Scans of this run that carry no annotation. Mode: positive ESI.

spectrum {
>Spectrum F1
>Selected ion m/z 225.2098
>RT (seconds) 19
m/z,rel. int.
208.0658,38
207.0331,54
183.1048,31
183.0659,34
164.0710,32
151.0445,48
102.1238,999
100.1083,54
88.1088,224
60.0810,58
}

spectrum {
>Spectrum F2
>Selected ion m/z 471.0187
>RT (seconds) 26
m/z,rel. int.
471.0196,534
389.0151,111
373.0486,31
371.1646,34
325.1164,34
307.0150,999
291.0416,127
290.9118,42
136.9402,33
}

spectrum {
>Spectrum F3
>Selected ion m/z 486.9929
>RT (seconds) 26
m/z,rel. int.
486.9914,421
443.0815,52
404.9869,38
389.0192,105
388.1853,240
387.1829,176
367.0279,105
360.9970,55
307.0144,999
291.0384,49
268.1241,45
136.9417,37
105.0705,35
101.1127,351
100.1129,876
83.0872,60
55.0586,44
}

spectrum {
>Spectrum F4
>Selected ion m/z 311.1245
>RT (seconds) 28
m/z,rel. int.
311.1263,999
294.1802,126
293.2231,58
293.1747,144
293.1508,63
275.1930,70
255.1212,157
251.1282,311
238.1296,81
237.1105,428
209.1158,574
181.0813,46
177.0885,56
153.0546,126
135.0819,171
119.0837,52
100.1099,69
59.0624,64
}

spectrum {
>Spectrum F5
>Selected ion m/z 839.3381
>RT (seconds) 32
m/z,rel. int.
839.3400,127
453.1670,999
425.1365,347
}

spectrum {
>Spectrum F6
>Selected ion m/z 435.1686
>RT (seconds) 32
m/z,rel. int.
435.1684,169
418.2202,999
417.2216,39
284.1440,38
283.1427,41
229.0038,67
183.0410,43
137.0873,31
136.0842,80
135.0808,77
121.0926,52
120.0893,229
119.0863,229
}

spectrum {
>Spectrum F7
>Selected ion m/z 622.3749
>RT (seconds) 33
m/z,rel. int.
622.3742,999
587.3785,31
437.2080,37
437.1862,66
432.2527,35
425.1298,22
415.2187,55
387.1865,135
219.1743,587
208.1728,69
208.1405,52
}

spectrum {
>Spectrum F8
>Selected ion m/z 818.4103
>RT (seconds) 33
m/z,rel. int.
818.4099,245
432.2385,484
415.2120,999
404.2073,156
387.1809,283
281.1385,65
135.0808,32
119.0866,111
}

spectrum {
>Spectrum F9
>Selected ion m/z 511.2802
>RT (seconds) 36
m/z,rel. int.
511.2775,999
494.2010,58
453.1706,872
437.1762,36
286.1418,29
97.0774,806
}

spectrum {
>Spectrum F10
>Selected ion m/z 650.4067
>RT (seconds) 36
m/z,rel. int.
650.4020,999
454.1742,24
453.1712,22
437.1892,59
432.2327,22
415.2119,201
236.1841,89
236.1351,27
235.1797,134
219.1741,512
119.0850,35
}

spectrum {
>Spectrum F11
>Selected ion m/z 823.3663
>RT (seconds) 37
m/z,rel. int.
823.3670,309
437.1924,999
409.1616,186
}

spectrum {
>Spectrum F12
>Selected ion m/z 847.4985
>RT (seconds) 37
m/z,rel. int.
433.2408,394
432.2363,394
416.2136,848
415.2088,999
295.1168,33
282.1412,53
281.1379,107
135.0806,54
120.0891,53
119.0858,136
}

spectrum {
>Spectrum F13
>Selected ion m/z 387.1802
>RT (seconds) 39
m/z,rel. int.
331.1294,999
275.0685,96
267.1220,41
231.0775,58
175.0150,344
121.0649,80
105.0706,429
}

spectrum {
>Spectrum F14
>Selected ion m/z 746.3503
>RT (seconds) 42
m/z,rel. int.
746.3595,75
432.2395,415
415.2105,999
281.1373,45
135.0803,34
119.0860,123
}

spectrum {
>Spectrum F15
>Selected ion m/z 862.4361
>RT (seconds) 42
m/z,rel. int.
862.4435,343
448.2323,278
447.2504,57
446.2514,52
433.2462,39
432.2381,444
431.2068,359
430.2271,73
429.2255,61
417.2126,59
416.2176,61
415.2102,999
297.1326,197
281.1381,32
279.1199,48
135.0807,37
133.0644,40
119.0863,99
}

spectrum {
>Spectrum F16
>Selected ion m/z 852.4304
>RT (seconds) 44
m/z,rel. int.
438.1972,967
437.1927,999
}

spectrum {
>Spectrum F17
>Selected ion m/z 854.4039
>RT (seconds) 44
m/z,rel. int.
854.4042,669
440.2034,498
439.2000,994
438.1973,999
437.1937,518
}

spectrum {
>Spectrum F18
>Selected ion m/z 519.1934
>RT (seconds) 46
m/z,rel. int.
519.1979,238
502.2978,39
478.1397,31
459.1754,183
437.1928,999
416.2103,60
}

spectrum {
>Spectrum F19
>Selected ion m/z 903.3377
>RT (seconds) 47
m/z,rel. int.
903.3304,999
867.3641,430
489.3483,35
489.1335,548
488.3018,19
487.2993,21
453.1573,173
437.1949,24
}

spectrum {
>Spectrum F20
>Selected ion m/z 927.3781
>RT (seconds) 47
m/z,rel. int.
927.3795,656
867.3578,544
513.1783,999
453.1572,204
}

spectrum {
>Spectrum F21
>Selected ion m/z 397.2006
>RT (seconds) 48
m/z,rel. int.
397.1980,999
263.1284,62
261.1067,21
207.1044,18
135.0807,46
133.0660,77
119.0858,591
117.0690,26
107.0883,21
}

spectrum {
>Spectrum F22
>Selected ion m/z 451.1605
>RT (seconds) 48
m/z,rel. int.
451.1632,999
434.1588,18
433.1544,109
395.1020,270
391.1593,13
387.1938,101
377.0920,102
369.1802,21
339.0339,24
331.1288,217
321.0304,24
313.1232,10
275.0683,34
231.0803,21
227.0481,19
175.0151,62
165.0319,30
147.0197,15
}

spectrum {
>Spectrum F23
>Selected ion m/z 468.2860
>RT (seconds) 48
m/z,rel. int.
468.2872,999
451.3616,26
451.1612,125
433.3310,10
433.1603,10
415.3102,11
395.0996,39
387.1971,17
339.0419,14
331.1310,23
313.1204,22
283.1766,21
239.1449,25
184.0742,16
133.0872,10
100.1134,313
83.0869,25
}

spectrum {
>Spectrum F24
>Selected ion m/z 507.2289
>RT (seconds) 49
m/z,rel. int.
507.2261,115
451.1640,999
433.1585,174
430.2171,36
402.3474,52
395.1081,176
395.0860,43
387.1910,143
377.0951,93
339.2548,112
331.1330,124
231.0765,33
175.0161,57
119.0916,38
111.0924,53
101.1108,35
}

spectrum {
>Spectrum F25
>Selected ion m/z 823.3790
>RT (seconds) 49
m/z,rel. int.
823.3759,713
455.1643,32
453.1637,52
439.1970,60
438.1985,93
437.1931,999
409.1723,331
408.1865,68
407.1776,63
}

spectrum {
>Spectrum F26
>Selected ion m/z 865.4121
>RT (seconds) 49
m/z,rel. int.
865.4123,346
453.1676,208
451.2076,999
451.1546,111
437.1929,170
}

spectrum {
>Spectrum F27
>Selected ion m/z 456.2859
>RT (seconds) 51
m/z,rel. int.
439.3426,267
439.2480,35
439.2226,33
421.3342,247
403.3186,217
385.3127,72
375.3250,99
156.1403,77
119.0852,53
100.1126,50
88.1140,999
88.0772,239
59.0639,101
}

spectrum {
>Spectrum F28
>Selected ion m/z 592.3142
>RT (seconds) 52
m/z,rel. int.
592.3154,999
493.2101,165
451.1642,221
433.1523,27
395.0992,34
387.1904,21
377.0894,10
331.1301,22
100.1133,49
88.1138,19
}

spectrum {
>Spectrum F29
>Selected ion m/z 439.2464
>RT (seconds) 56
m/z,rel. int.
422.3564,49
421.3364,35
421.3181,41
403.3171,41
385.2949,47
379.0154,53
340.1914,44
338.2055,31
277.1049,40
261.1133,357
240.1573,39
239.1486,41
214.9499,37
133.0665,115
119.0865,999
117.0674,31
111.0456,44
91.0570,36
}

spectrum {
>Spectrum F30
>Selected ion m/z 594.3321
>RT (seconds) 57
m/z,rel. int.
594.3298,999
592.4321,6
577.2869,5
577.2628,12
538.2698,102
451.1668,66
433.1587,5
395.0990,16
281.1537,7
88.1135,104
88.0776,8
}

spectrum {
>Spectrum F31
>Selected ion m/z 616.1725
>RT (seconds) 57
m/z,rel. int.
616.1758,999
599.4352,14
599.2514,10
557.1662,110
556.1074,5
498.1505,10
465.1821,5
459.2773,10
}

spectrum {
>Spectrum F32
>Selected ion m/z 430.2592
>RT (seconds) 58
m/z,rel. int.
430.2573,999
413.1963,122
395.1884,51
385.1990,72
357.1418,17
279.1227,74
251.1276,483
133.0651,466
119.0859,39
102.1314,16
100.1138,43
88.1136,525
88.0777,92
}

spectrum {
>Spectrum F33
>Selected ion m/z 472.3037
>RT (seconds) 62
m/z,rel. int.
472.3091,999
455.3937,63
437.3781,61
437.3489,138
427.2187,210
419.3385,180
412.1207,104
401.3312,140
391.3559,145
335.1280,81
321.1718,66
311.1894,91
303.1577,147
295.2337,88
133.0651,110
100.1141,120
88.1145,265
88.0774,152
}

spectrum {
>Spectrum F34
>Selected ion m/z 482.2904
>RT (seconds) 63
m/z,rel. int.
465.3577,999
465.1060,101
464.3183,168
447.3438,938
429.3391,474
426.1088,129
419.3507,128
411.3228,264
401.3362,121
383.3317,92
331.2594,71
315.2284,69
297.1477,81
283.1667,71
279.2285,266
184.0729,938
145.0945,66
100.1124,840
}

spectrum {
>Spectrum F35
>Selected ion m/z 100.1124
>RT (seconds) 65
m/z,rel. int.
100.1142,619
83.0876,757
55.0579,999
53.0416,42
}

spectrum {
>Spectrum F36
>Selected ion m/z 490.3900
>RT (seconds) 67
m/z,rel. int.
490.3861,999
473.3857,99
473.3392,74
473.3243,116
473.1508,83
455.3704,81
455.3283,81
455.2997,49
455.2786,49
455.2484,49
431.2190,278
391.2957,45
233.1405,46
225.1566,46
147.1121,55
104.1084,53
100.1139,557
83.0835,55
}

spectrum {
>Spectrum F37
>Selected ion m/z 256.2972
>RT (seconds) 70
m/z,rel. int.
256.2997,999
239.2047,30
239.1420,277
239.1203,20
238.1590,23
214.1627,23
214.1506,32
198.2216,28
197.0945,21
163.0758,150
155.0771,24
154.9779,45
127.0870,70
127.0401,22
105.0335,67
85.0431,18
84.0826,20
60.0840,25
}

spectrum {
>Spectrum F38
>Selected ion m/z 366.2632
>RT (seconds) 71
m/z,rel. int.
366.2607,480
279.0925,109
100.1128,39
88.1134,999
88.0764,182
}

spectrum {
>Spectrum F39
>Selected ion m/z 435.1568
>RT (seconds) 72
m/z,rel. int.
435.1565,999
418.3412,42
418.2267,46
418.2055,17
417.3401,17
417.2997,34
417.1613,17
375.2191,40
374.9239,32
352.1995,73
334.1942,30
315.1883,29
229.0010,59
183.0464,22
149.0942,15
119.0857,13
100.1111,19
84.0791,15
}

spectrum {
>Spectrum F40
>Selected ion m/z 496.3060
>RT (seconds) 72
m/z,rel. int.
496.3064,999
397.2002,238
263.1286,68
184.0735,18
119.0859,28
100.1135,580
83.0873,40
}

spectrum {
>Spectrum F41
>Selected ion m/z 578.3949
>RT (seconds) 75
m/z,rel. int.
578.3907,163
520.3391,999
502.3276,63
184.0730,139
}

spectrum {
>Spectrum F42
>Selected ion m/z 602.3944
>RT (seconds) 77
m/z,rel. int.
602.3903,149
544.3387,999
526.3266,59
184.0733,103
}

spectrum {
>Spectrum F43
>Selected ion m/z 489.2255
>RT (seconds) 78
m/z,rel. int.
489.2280,999
472.2778,143
429.1981,13
416.2192,38
416.2010,19
375.1141,18
310.1729,69
292.1672,25
282.1375,10
250.1163,59
249.1137,84
232.1060,9
231.1017,36
135.0838,29
134.0658,23
133.0660,53
119.0882,53
59.0629,291
}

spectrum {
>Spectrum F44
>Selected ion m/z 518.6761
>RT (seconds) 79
m/z,rel. int.
501.4200,110
501.3921,73
500.4106,219
465.3868,211
459.2550,999
459.2376,270
456.1955,139
456.1752,349
455.2020,279
319.1993,58
313.2736,173
313.2581,87
184.0731,443
146.9826,297
100.1143,677
88.1139,551
88.0765,123
}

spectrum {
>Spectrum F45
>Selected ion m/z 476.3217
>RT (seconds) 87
m/z,rel. int.
476.3206,999
459.2832,26
435.1278,18
431.1752,246
74.0984,554
}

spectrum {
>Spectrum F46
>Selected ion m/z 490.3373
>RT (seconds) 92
m/z,rel. int.
490.3327,821
88.1139,999
88.0768,166
}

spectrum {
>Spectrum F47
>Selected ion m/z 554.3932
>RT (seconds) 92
m/z,rel. int.
554.3934,132
496.3396,999
478.3293,72
184.0737,137
}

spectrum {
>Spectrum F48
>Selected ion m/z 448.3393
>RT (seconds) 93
m/z,rel. int.
431.2092,463
403.2356,999
389.2640,107
361.2221,215
348.7235,106
340.2097,127
329.1596,704
273.0970,181
269.1394,110
267.1680,53
259.1542,154
221.1395,45
217.0337,125
213.0768,87
185.0809,301
157.0135,160
139.0025,111
129.0186,169
}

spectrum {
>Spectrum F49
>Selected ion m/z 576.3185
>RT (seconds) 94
m/z,rel. int.
576.3207,977
518.3259,98
477.2167,800
459.2458,30
435.1687,999
379.1091,118
229.0035,286
183.0437,116
165.0289,37
100.1127,94
}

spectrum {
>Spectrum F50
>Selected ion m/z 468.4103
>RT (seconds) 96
m/z,rel. int.
451.3633,343
283.1759,999
239.1506,38
195.1227,30
177.1124,127
133.0869,230
89.0618,146
}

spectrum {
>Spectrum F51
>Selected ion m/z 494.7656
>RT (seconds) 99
m/z,rel. int.
478.2301,309
478.2084,381
477.3100,166
477.2148,911
436.1849,114
436.1665,167
435.1716,999
379.1120,127
375.1796,281
271.0410,72
238.1581,34
229.0032,532
184.0685,44
183.0402,371
165.0258,177
124.9993,41
117.0120,61
88.1137,470
}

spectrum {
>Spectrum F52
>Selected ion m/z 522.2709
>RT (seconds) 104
m/z,rel. int.
520.6921,62
504.3459,752
477.2167,40
445.2720,48
435.1704,50
339.2903,97
258.1112,55
184.0737,999
166.0635,32
125.0006,82
104.1081,288
86.0982,61
}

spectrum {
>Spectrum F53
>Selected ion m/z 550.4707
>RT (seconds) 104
m/z,rel. int.
550.4684,999
533.2910,702
451.3578,31
447.2488,32
435.1729,85
413.1982,63
309.1348,98
297.1343,61
283.1688,33
279.1204,71
237.1646,181
235.1467,37
184.0741,328
135.0795,33
133.0651,68
119.0871,239
100.1129,145
59.0632,74
}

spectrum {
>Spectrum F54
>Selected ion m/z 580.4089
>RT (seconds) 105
m/z,rel. int.
580.4080,166
522.3550,999
504.3435,67
184.0734,107
}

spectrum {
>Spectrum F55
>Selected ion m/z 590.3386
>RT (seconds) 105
m/z,rel. int.
590.3361,703
491.2320,502
435.1689,999
379.1073,81
229.0020,257
183.0413,86
100.1131,53
}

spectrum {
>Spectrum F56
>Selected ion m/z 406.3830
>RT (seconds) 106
m/z,rel. int.
406.3850,877
389.3309,272
388.3234,163
371.2519,106
364.2231,42
346.0293,82
323.1714,149
307.1786,116
305.2131,96
297.0793,38
287.1950,56
281.0512,313
235.1466,118
223.0636,91
100.1140,232
88.1148,999
88.0795,200
84.0828,78
}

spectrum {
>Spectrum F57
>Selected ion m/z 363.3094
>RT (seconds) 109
m/z,rel. int.
346.2749,88
346.2126,33
328.2545,65
305.1442,52
304.2188,109
303.2195,999
280.2173,50
280.1766,100
279.1145,40
251.0422,367
197.1385,67
195.1210,396
152.0626,44
133.0886,138
107.0669,37
89.0600,36
84.0801,68
59.0631,41
}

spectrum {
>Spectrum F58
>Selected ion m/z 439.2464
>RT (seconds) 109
m/z,rel. int.
439.2482,294
379.2152,200
319.1949,999
}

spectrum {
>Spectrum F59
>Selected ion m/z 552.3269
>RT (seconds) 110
m/z,rel. int.
552.3195,999
535.4091,27
535.2928,14
517.4251,15
509.2605,22
492.3058,14
492.1553,100
491.2512,17
472.3673,45
465.2246,64
439.2721,19
331.1437,67
237.1614,51
235.1474,105
225.0655,16
100.1095,13
88.1131,245
88.0778,32
}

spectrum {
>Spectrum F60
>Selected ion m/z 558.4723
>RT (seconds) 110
m/z,rel. int.
558.4640,569
541.4446,390
523.4378,416
505.4259,226
487.4083,65
442.1838,67
417.3003,161
415.2163,60
317.2699,507
299.2591,292
281.2475,999
263.2379,158
261.2079,53
245.2257,99
225.1841,77
207.1729,168
189.1637,96
127.1110,93
}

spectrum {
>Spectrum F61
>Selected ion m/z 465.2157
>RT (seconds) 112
m/z,rel. int.
465.2195,370
448.3460,74
430.3376,54
331.1477,547
313.1361,92
299.1218,71
281.1112,101
259.0154,123
237.1644,283
235.1484,999
225.0715,78
223.1478,125
220.1262,306
213.0553,69
197.0726,98
167.0600,40
131.0886,44
119.0856,69
}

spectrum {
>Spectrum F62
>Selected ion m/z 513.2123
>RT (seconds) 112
m/z,rel. int.
513.2158,376
457.1529,999
}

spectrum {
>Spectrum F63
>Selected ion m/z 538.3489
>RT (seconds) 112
m/z,rel. int.
538.3519,776
532.3356,101
521.4162,183
521.2403,149
521.1851,122
503.4124,249
497.2875,57
485.3947,83
480.3463,999
478.1894,176
467.3927,65
465.1814,297
439.2469,290
437.1753,95
327.1983,53
259.0144,480
147.0201,62
100.1125,256
}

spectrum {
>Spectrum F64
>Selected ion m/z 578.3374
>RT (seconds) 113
m/z,rel. int.
578.3349,999
561.2834,11
560.4728,28
533.3024,10
520.3373,17
491.2439,26
491.2268,59
457.2094,33
449.1474,16
435.1686,330
379.1101,16
298.2746,29
229.0046,61
183.0425,22
165.0329,12
88.1136,230
88.0766,20
}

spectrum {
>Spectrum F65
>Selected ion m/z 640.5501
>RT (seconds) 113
m/z,rel. int.
640.5509,999
623.4323,12
622.4399,14
605.4735,13
595.4811,10
591.4739,11
580.3983,17
577.4850,18
523.4433,8
415.2135,22
317.2718,19
281.2482,15
184.0764,12
127.1133,13
100.1134,185
88.1101,8
83.0870,14
55.0573,9
}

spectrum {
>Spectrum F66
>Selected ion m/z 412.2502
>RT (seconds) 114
m/z,rel. int.
412.2475,999
395.3850,30
395.3205,52
100.1136,673
88.1161,49
83.0883,89
59.0620,43
55.0550,22
}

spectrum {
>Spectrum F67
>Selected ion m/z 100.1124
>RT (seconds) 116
m/z,rel. int.
100.1140,590
83.0878,741
55.0582,999
53.0425,35
}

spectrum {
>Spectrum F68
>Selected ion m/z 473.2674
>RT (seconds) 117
m/z,rel. int.
473.2630,999
429.2254,13
399.0851,21
327.2853,78
282.2484,21
146.9796,17
59.0623,81
}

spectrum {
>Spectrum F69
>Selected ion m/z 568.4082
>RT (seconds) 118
m/z,rel. int.
568.4077,137
510.3549,999
492.3447,74
184.0732,120
}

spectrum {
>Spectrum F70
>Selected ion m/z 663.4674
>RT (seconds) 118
m/z,rel. int.
663.4575,999
661.3057,6
646.3756,19
645.4788,19
604.3175,6
603.3620,24
562.3530,12
532.3365,17
529.3179,6
527.1851,11
510.3505,11
480.3358,48
185.0759,13
184.0739,42
175.1429,10
143.1502,9
133.0998,8
132.1384,22
}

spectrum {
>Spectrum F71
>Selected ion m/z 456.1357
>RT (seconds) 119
m/z,rel. int.
456.1371,999
433.1272,47
415.1071,503
399.0763,599
369.0749,36
359.0498,36
299.0265,110
161.1331,19
100.1126,26
}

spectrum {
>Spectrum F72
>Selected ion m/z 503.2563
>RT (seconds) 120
m/z,rel. int.
503.2527,999
485.4124,23
467.3993,30
447.1960,462
435.1728,81
369.1846,60
313.1193,320
283.1078,51
257.0560,69
231.0758,19
227.0454,70
175.0130,30
171.1196,57
156.0919,18
151.0290,26
135.0749,20
129.0692,29
119.0861,18
}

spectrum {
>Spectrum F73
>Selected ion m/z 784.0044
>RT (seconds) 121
m/z,rel. int.
784.0041,999
767.2926,221
767.2576,28
628.2745,25
533.3413,70
532.3460,58
529.3274,35
510.3588,114
472.7544,44
415.1131,10
104.1090,46
}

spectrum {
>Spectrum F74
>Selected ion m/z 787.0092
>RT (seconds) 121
m/z,rel. int.
787.0053,284
533.3453,106
532.3370,999
521.8387,34
511.3574,31
510.3499,114
473.2661,195
184.0720,41
104.1082,48
}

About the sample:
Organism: Homo sapiens
Sample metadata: material: plasma; treatment: peak exercise; clinical group: scleroderma, high risk, borderline pulmonary pressures; method: reversed-phase LC-MS, positive mode, QTOF
Data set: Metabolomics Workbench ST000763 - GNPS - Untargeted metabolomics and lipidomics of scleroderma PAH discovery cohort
